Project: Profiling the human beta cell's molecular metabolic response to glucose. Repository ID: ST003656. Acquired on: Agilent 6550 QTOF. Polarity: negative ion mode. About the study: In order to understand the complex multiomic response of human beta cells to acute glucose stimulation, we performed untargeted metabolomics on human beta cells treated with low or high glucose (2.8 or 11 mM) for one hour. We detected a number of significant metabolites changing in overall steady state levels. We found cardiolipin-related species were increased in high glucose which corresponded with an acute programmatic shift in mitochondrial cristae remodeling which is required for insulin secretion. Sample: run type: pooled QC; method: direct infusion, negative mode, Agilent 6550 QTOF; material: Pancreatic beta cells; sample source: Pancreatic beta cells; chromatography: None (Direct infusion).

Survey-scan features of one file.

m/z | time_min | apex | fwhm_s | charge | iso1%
453.948 | 0.47 | 1.1e4 | 17 | - | -
141.020 | 0.47 | 5.9e3 | 15 | - | -
213.113 | 0.47 | 2.1e3 | 9 | - | -
136.016 | 0.47 | 2.0e3 | 5 | - | -
120.938 | 0.47 | 1.7e3 | 6 | - | -
215.982 | 0.49 | 7.2e3 | 14 | - | -
193.004 | 0.49 | 3.7e3 | 11 | - | -
333.187 | 0.49 | 3.4e3 | 12 | - | -
220.984 | 0.49 | 2.1e3 | 5 | - | -
215.165 | 0.49 | 1.9e3 | 4 | - | -
220.934 | 0.49 | 1.8e3 | 8 | - | -
279.181 | 0.50 | 8.3e3 | 12 | - | -
187.969 | 0.50 | 5.2e3 | 14 | - | -
212.074 | 0.50 | 4.1e3 | 14 | - | -
178.944 | 0.50 | 3.2e3 | 9 | - | -
321.228 | 0.50 | 2.7e3 | 9 | - | -
144.111 | 0.50 | 2.3e3 | 9 | - | -
192.988 | 0.50 | 2.0e3 | 9 | - | -
135.970 | 0.50 | 1.9e3 | 10 | - | -
141.055 | 0.50 | 1.9e3 | 4 | - | -
297.278 | 0.50 | 1.8e3 | 6 | - | -
81.961 | 0.50 | 1.7e3 | 6 | - | -
167.108 | 0.50 | 1.6e3 | 4 | - | -
178.568 | 0.50 | 1.6e3 | 6 | - | -
137.892 | 0.51 | 7.7e3 | 6 | - | -
143.071 | 0.51 | 4.8e3 | 15 | - | -
98.024 | 0.51 | 3.2e3 | 9 | - | -
179.071 | 0.51 | 2.9e3 | 3 | - | -
242.220 | 0.51 | 2.2e3 | 4 | - | -
113.060 | 0.51 | 2.0e3 | 8 | - | -
217.000 | 0.51 | 1.9e3 | 9 | - | -
136.862 | 0.51 | 1.7e3 | 3 | - | -
200.892 | 0.52 | 1.1e4 | 5 | - | -
132.900 | 0.52 | 9.1e3 | 6 | - | -
170.969 | 0.52 | 8.8e3 | 5 | - | -
146.969 | 0.52 | 7.0e3 | 7 | - | -
166.976 | 0.52 | 6.6e3 | 6 | - | -
172.997 | 0.52 | 6.5e3 | 14 | - | -
195.080 | 0.52 | 4.6e3 | 13 | - | -
257.987 | 0.52 | 4.3e3 | 14 | - | -
199.133 | 0.52 | 3.4e3 | 12 | - | -
176.931 | 0.52 | 2.5e3 | 7 | - | -
123.998 | 0.52 | 2.3e3 | 5 | - | -
183.066 | 0.52 | 2.2e3 | 11 | - | -
165.019 | 0.52 | 2.1e3 | 5 | - | -
143.034 | 0.52 | 1.4e3 | 6 | - | -
117.045 | 0.53 | 9.0e3 | 13 | - | -
239.059 | 0.53 | 7.1e3 | 17 | - | -
267.919 | 0.53 | 3.5e3 | 12 | - | -
511.001 | 0.67 | 1.3e4 | 5 | - | -
258.060 | 0.68 | 1.2e4 | 6 | - | -
469.013 | 0.68 | 1.1e4 | 4 | - | -
757.251 | 0.68 | 1.0e4 | 4 | - | -
800.568 | 0.69 | 1.2e4 | 6 | - | -
302.064 | 0.69 | 1.1e4 | 4 | - | -
849.599 | 0.69 | 1.0e4 | 6 | - | -
431.939 | 0.69 | 1.0e4 | 4 | - | -
805.590 | 0.69 | 8.8e3 | 6 | - | -
206.945 | 0.70 | 1.2e4 | 5 | - | -
540.051 | 0.70 | 1.2e4 | 8 | - | -
866.584 | 0.70 | 1.1e4 | 6 | - | -
305.974 | 0.70 | 1.0e4 | 6 | - | -
154.012 | 0.70 | 8.9e3 | 4 | - | -
540.161 | 0.70 | 8.7e3 | 3 | - | -
773.560 | 0.70 | 8.3e3 | 6 | - | -
482.078 | 0.72 | 1.1e4 | 4 | - | -
774.600 | 0.72 | 1.0e4 | 4 | - | -
263.987 | 0.72 | 7.1e3 | 10 | - | -
376.121 | 0.73 | 1.3e4 | 7 | - | -
399.024 | 0.73 | 6.2e3 | 3 | - | -
675.301 | 0.73 | 5.9e3 | 5 | - | -
117.019 | 0.74 | 9.9e3 | 8 | - | -
344.091 | 0.74 | 9.6e3 | 6 | - | -
606.072 | 0.74 | 7.2e3 | 5 | - | -
101.924 | 0.78 | 7.8e3 | 9 | - | -
279.957 | 0.79 | 2.6e3 | 7 | - | -
157.999 | 0.81 | 2.5e3 | 4 | - | -
270.252 | 0.85 | 2.3e3 | 3 | - | -
